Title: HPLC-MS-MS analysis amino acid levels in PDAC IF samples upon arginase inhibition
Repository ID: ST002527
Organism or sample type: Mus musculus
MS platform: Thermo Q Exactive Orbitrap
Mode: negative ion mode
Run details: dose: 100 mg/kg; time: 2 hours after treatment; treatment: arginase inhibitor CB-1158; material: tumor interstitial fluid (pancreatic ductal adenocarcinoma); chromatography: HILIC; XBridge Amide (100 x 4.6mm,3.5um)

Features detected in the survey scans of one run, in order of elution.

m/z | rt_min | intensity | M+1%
72.017 | 6.89 | 9.0e4 | -
243.160 | 6.89 | 8.9e4 | -
141.023 | 6.89 | 8.8e4 | -
320.045 | 6.89 | 8.1e4 | -
171.028 | 6.89 | 8.1e4 | -
321.148 | 6.89 | 7.7e4 | -
254.968 | 6.89 | 7.2e4 | -
238.049 | 6.89 | 7.1e4 | -
340.035 | 6.89 | 4.2e4 | -
170.082 | 6.89 | 4.2e4 | -
374.992 | 6.89 | 3.9e4 | -
121.039 | 6.89 | 3.4e4 | -
119.025 | 6.89 | 3.1e4 | -
203.050 | 6.89 | 2.8e4 | -
185.118 | 6.89 | 2.7e4 | -
138.056 | 6.91 | 4.6e5 | -
311.052 | 6.91 | 1.9e5 | -
326.111 | 6.91 | 1.7e5 | -
195.087 | 6.91 | 1.5e5 | -
302.066 | 6.91 | 1.0e5 | -
182.046 | 6.91 | 8.9e4 | -
93.046 | 6.91 | 6.6e4 | -
135.012 | 6.91 | 6.2e4 | -
101.061 | 6.91 | 4.9e4 | -
180.088 | 6.91 | 4.4e4 | -
321.047 | 6.91 | 4.3e4 | -
150.035 | 6.91 | 4.2e4 | -
152.072 | 6.91 | 3.9e4 | -
115.059 | 6.91 | 3.1e4 | -
295.067 | 6.94 | 4.6e5 | -
277.056 | 6.94 | 3.3e5 | -
303.083 | 6.94 | 2.8e5 | -
217.034 | 6.94 | 2.6e5 | -
233.008 | 6.94 | 2.1e5 | -
196.028 | 6.94 | 1.2e5 | -
136.991 | 6.94 | 5.8e4 | -
358.045 | 6.94 | 3.5e4 | -
136.028 | 6.96 | 4.2e5 | -
192.990 | 6.96 | 1.9e5 | -
208.964 | 6.96 | 1.7e5 | -
306.058 | 6.96 | 9.5e4 | -
194.987 | 6.96 | 5.2e4 | -
206.067 | 6.96 | 2.3e4 | -
197.808 | 6.99 | 5.4e5 | -
165.019 | 6.99 | 2.3e5 | -
98.967 | 6.99 | 2.2e5 | -
137.892 | 6.99 | 1.6e5 | -
192.034 | 6.99 | 1.1e5 | -
153.869 | 6.99 | 1.1e5 | -
186.114 | 6.99 | 8.5e4 | -
175.001 | 6.99 | 5.9e4 | -
282.896 | 6.99 | 5.7e4 | -
268.919 | 6.99 | 4.7e4 | -
86.000 | 6.99 | 3.8e4 | -
190.018 | 6.99 | 3.5e4 | -
120.017 | 6.99 | 3.1e4 | -
229.087 | 6.99 | 3.1e4 | -
269.249 | 6.99 | 1.9e4 | -
96.970 | 7.01 | 5.7e5 | -
160.842 | 7.01 | 4.2e5 | -
135.895 | 7.01 | 4.1e5 | -
132.946 | 7.01 | 4.0e5 | -
162.839 | 7.01 | 3.5e5 | -
245.007 | 7.01 | 3.1e5 | -
288.922 | 7.01 | 2.2e5 | -
132.900 | 7.01 | 1.9e5 | -
178.018 | 7.01 | 1.7e5 | -
150.887 | 7.01 | 1.4e5 | -
228.981 | 7.01 | 1.4e5 | -
168.858 | 7.01 | 1.3e5 | -
194.956 | 7.01 | 1.3e5 | -
152.884 | 7.01 | 1.3e5 | -
257.819 | 7.01 | 1.1e5 | -
255.822 | 7.01 | 1.1e5 | -
164.836 | 7.01 | 1.1e5 | -
258.992 | 7.01 | 1.1e5 | -
166.861 | 7.01 | 1.0e5 | -
227.356 | 7.01 | 8.5e4 | -
225.414 | 7.01 | 7.9e4 | -
184.832 | 7.01 | 7.9e4 | -
266.922 | 7.01 | 7.6e4 | -
250.948 | 7.01 | 6.8e4 | -
214.997 | 7.01 | 6.5e4 | -
228.600 | 7.01 | 5.8e4 | -
167.035 | 7.01 | 5.2e4 | -
228.900 | 7.01 | 5.1e4 | -
208.903 | 7.01 | 3.7e4 | -
241.012 | 7.01 | 2.9e4 | -
139.051 | 7.01 | 2.9e4 | -
192.959 | 7.03 | 3.6e5 | -
209.030 | 7.03 | 2.5e5 | -
281.054 | 7.03 | 2.2e5 | -
170.911 | 7.03 | 1.8e5 | -
165.837 | 7.03 | 1.4e5 | -
213.017 | 7.03 | 1.1e5 | -
159.030 | 7.03 | 9.1e4 | -
247.004 | 7.03 | 8.2e4 | -
182.835 | 7.03 | 7.3e4 | -
162.023 | 7.03 | 7.1e4 | -
187.061 | 7.03 | 6.8e4 | -
215.015 | 7.03 | 5.8e4 | -
283.052 | 7.03 | 5.8e4 | -
161.009 | 7.03 | 5.8e4 | -
176.981 | 7.03 | 4.0e4 | -
154.869 | 7.03 | 3.6e4 | -
166.984 | 7.03 | 3.5e4 | -
144.870 | 7.06 | 4.7e5 | -
146.867 | 7.06 | 4.0e5 | -
210.932 | 7.06 | 3.0e5 | -
168.914 | 7.06 | 2.9e5 | -
128.892 | 7.06 | 2.6e5 | -
130.889 | 7.06 | 2.4e5 | -
152.002 | 7.06 | 2.2e5 | -
112.896 | 7.06 | 2.0e5 | -
162.843 | 7.06 | 1.6e5 | -
164.840 | 7.06 | 1.5e5 | -
148.864 | 7.06 | 1.4e5 | -
163.840 | 7.06 | 1.3e5 | -
132.886 | 7.06 | 1.1e5 | -
151.007 | 7.06 | 8.1e4 | -
166.836 | 7.06 | 7.5e4 | -
148.033 | 7.06 | 6.7e4 | -
209.934 | 7.06 | 6.2e4 | -
190.055 | 7.06 | 6.1e4 | -
250.981 | 7.06 | 6.1e4 | -
152.937 | 7.06 | 5.7e4 | -
286.912 | 7.06 | 5.4e4 | -
180.034 | 7.06 | 5.1e4 | -
331.140 | 7.06 | 3.1e4 | -
178.051 | 7.08 | 1.6e5 | -
269.067 | 7.08 | 2.5e4 | -
94.991 | 7.10 | 4.9e5 | -
75.009 | 7.10 | 4.8e5 | -
70.946 | 7.10 | 4.6e5 | -
72.943 | 7.10 | 3.2e5 | -
409.104 | 7.10 | 2.1e4 | -
86.025 | 7.13 | 6.6e4 | -
148.007 | 7.13 | 5.4e4 | -
229.144 | 7.13 | 2.1e4 | -
90.028 | 7.16 | 6.9e5 | -
227.129 | 7.18 | 7.5e4 | -
106.923 | 7.18 | 5.0e4 | -
262.060 | 7.18 | 4.6e4 | -
126.987 | 7.18 | 3.4e4 | -
258.921 | 7.18 | 1.9e4 | -
72.943 | 7.21 | 6.4e5 | -
142.973 | 7.21 | 4.0e5 | -
140.976 | 7.21 | 3.9e5 | -
87.973 | 7.21 | 2.6e5 | -
195.976 | 7.21 | 2.4e5 | -
89.970 | 7.21 | 1.9e5 | -
193.979 | 7.21 | 1.8e5 | -
144.970 | 7.21 | 1.2e5 | -
197.973 | 7.21 | 1.1e5 | -
74.940 | 7.21 | 9.7e4 | -
123.949 | 7.21 | 8.8e4 | -
125.946 | 7.21 | 8.2e4 | -
328.484 | 7.21 | 5.4e4 | -
108.920 | 7.21 | 4.7e4 | -
248.979 | 7.21 | 4.5e4 | -
303.979 | 7.21 | 4.2e4 | -
462.989 | 7.21 | 3.4e4 | -
331.480 | 7.21 | 3.0e4 | -
250.976 | 7.21 | 2.3e4 | -
367.244 | 7.21 | 2.2e4 | -
264.057 | 7.21 | 2.1e4 | -
127.017 | 7.21 | 2.0e4 | -
327.486 | 7.21 | 2.0e4 | -
110.917 | 7.21 | 1.7e4 | -
94.991 | 7.24 | 7.3e5 | -
393.278 | 7.24 | 1.9e5 | 28
83.051 | 7.24 | 1.1e5 | -
166.009 | 7.24 | 1.0e5 | -
329.483 | 7.24 | 6.4e4 | -
339.210 | 7.24 | 5.6e4 | -
391.978 | 7.24 | 4.8e4 | -
330.481 | 7.24 | 4.5e4 | -
127.943 | 7.24 | 3.7e4 | -
301.983 | 7.24 | 3.5e4 | -
91.967 | 7.24 | 3.3e4 | -
163.040 | 7.24 | 3.2e4 | -
197.022 | 7.24 | 3.0e4 | -
152.996 | 7.24 | 2.9e4 | -
354.986 | 7.24 | 2.9e4 | -
355.984 | 7.24 | 2.4e4 | -
393.975 | 7.24 | 1.8e4 | -
169.062 | 7.24 | 1.7e4 | -
144.067 | 7.26 | 4.0e5 | -
164.012 | 7.26 | 3.6e5 | -
96.987 | 7.26 | 3.2e5 | -
129.032 | 7.26 | 1.3e5 | -
157.062 | 7.26 | 1.0e5 | -
198.954 | 7.26 | 9.3e4 | -
365.247 | 7.26 | 7.2e4 | -
101.061 | 7.26 | 4.7e4 | -
181.027 | 7.26 | 4.2e4 | -
169.029 | 7.26 | 3.8e4 | -
108.029 | 7.26 | 3.4e4 | -
321.238 | 7.26 | 3.1e4 | -
165.099 | 7.26 | 2.6e4 | -
